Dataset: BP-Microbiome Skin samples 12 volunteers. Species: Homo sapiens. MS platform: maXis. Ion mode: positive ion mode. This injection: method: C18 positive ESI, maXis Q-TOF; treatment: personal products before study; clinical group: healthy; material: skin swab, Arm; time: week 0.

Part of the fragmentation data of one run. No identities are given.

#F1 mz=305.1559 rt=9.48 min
VS (> 70 %)	305.155
M (10–30 %)	80.945 90.975 107.969 113.060 149.942 174.085 177.025 217.053 217.170 233.162 245.111 250.906 252.903 260.881
W (≤ 10 %)	189.021 238.901 249.136 269.068

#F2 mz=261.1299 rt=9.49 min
VS (> 70 %)	261.130
M (10–30 %)	144.900 160.086 168.920 176.000 200.128 219.119
W (≤ 10 %)	90.975 101.057 147.117 190.091 224.171

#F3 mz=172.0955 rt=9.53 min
VS (> 70 %)	87.042 172.094
S (30–70 %)	129.114 150.969 153.018

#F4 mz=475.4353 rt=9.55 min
VS (> 70 %)	283.302 475.439
S (30–70 %)	85.100 90.977 102.102 105.981 117.091 123.942 127.147 141.166 164.044 169.192 175.131 186.887 227.221 247.135 248.211 257.065 284.301 388.851 429.040 473.349

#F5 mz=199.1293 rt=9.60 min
VS (> 70 %)	199.126
S (30–70 %)	100.071 140.064 143.182 157.115
W (≤ 10 %)	128.999

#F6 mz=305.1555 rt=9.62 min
VS (> 70 %)	305.157
M (10–30 %)	90.974 113.062 129.969 158.972 183.206 199.162 202.102 212.230 221.001 235.097 238.904 242.835 260.897 261.074 263.140 263.889 269.032 288.077 303.274
W (≤ 10 %)	220.130 222.081

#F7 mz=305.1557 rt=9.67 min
VS (> 70 %)	305.158
M (10–30 %)	80.951 113.064 183.058 184.884 199.179 200.857 220.106 221.007 234.740 237.229 245.095 261.109 273.228 303.139

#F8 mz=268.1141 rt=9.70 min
VS (> 70 %)	186.111 268.115
S (30–70 %)	87.064 101.058 172.096
M (10–30 %)	132.986 173.098 187.120 198.870 199.134 208.094 213.125 216.924 235.191 249.146
W (≤ 10 %)	185.926

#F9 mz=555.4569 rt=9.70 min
VS (> 70 %)	555.458
M (10–30 %)	553.459
W (≤ 10 %)	116.113 132.001 140.092 158.964 165.074 170.962 171.878 194.083 226.948 276.878 284.914 284.958 298.920 314.210 381.442 450.870 473.295 508.082 552.428 553.885

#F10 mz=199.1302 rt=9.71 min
VS (> 70 %)	199.133
M (10–30 %)	98.063 126.127 132.985 140.062 142.064 160.079 176.990

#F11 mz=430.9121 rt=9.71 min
VS (> 70 %)	226.951
S (30–70 %)	80.945 90.976 158.962 207.009 232.013 311.292 428.298 429.227 429.318
M (10–30 %)	145.103 176.063 184.886 212.082 218.913 258.926 278.050 306.881 312.292 349.354 387.241 429.357

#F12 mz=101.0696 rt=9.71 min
VS (> 70 %)	101.072
S (30–70 %)	101.107

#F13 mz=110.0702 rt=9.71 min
VS (> 70 %)	110.071
M (10–30 %)	109.074 109.102 110.013

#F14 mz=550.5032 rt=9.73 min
VS (> 70 %)	533.478
S (30–70 %)	117.092 341.339 534.477
M (10–30 %)	96.922 111.115 139.143 155.182 169.212 174.046 185.132 225.256 231.205 254.258 256.816 284.307 342.352 459.071 539.504 541.237 548.336 550.498

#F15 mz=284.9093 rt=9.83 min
VS (> 70 %)	216.922
S (30–70 %)	80.947 82.943 89.063 90.975 148.985 158.959 161.097 182.894 185.125 192.147 218.914 219.058 222.953 224.014 227.131 229.128 251.205 251.918 260.073 283.246
M (10–30 %)	148.934

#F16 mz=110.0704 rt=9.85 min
VS (> 70 %)	110.071
M (10–30 %)	97.011

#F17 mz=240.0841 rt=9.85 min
VS (> 70 %)	172.097 240.085
S (30–70 %)	90.978 158.080
M (10–30 %)	85.062 112.079 146.961 147.081 152.126 171.090 173.103 179.091 180.066 195.120 198.111 222.120 223.122
W (≤ 10 %)	173.933 227.008

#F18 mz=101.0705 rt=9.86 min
VS (> 70 %)	101.069
S (30–70 %)	83.088
M (10–30 %)	93.056

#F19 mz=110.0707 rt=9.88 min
VS (> 70 %)	110.069
S (30–70 %)	96.073 106.013
M (10–30 %)	107.116

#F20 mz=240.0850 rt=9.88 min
VS (> 70 %)	172.094
S (30–70 %)	85.099 172.111 199.112
M (10–30 %)	80.945 87.039 173.101 177.115 182.121 183.963 184.082 194.089 197.097 214.128 224.115 240.085
W (≤ 10 %)	180.865

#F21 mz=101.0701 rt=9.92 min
VS (> 70 %)	101.070
S (30–70 %)	101.104
M (10–30 %)	101.158
W (≤ 10 %)	100.717

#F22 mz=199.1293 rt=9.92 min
VS (> 70 %)	199.126
S (30–70 %)	148.974
M (10–30 %)	113.108 143.082 158.966 159.938 182.156

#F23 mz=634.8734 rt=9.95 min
VS (> 70 %)	226.950
S (30–70 %)	362.926 430.914
M (10–30 %)	90.977 158.961 173.155 186.903 266.053 418.400 421.929 498.900 632.977
W (≤ 10 %)	190.102 219.847 227.161 283.264 284.254 292.232 316.102 327.017 401.122 632.376

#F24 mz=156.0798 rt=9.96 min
VS (> 70 %)	156.081
M (10–30 %)	84.959 114.089
W (≤ 10 %)	113.962 115.961 143.999

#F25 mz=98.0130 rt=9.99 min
VS (> 70 %)	87.004
S (30–70 %)	88.022 96.011 98.013
M (10–30 %)	77.996 82.015 86.972 88.005 90.947
W (≤ 10 %)	86.005

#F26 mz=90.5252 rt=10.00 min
VS (> 70 %)	88.022
S (30–70 %)	79.018
M (10–30 %)	87.002
W (≤ 10 %)	75.926 77.995 88.002 88.118
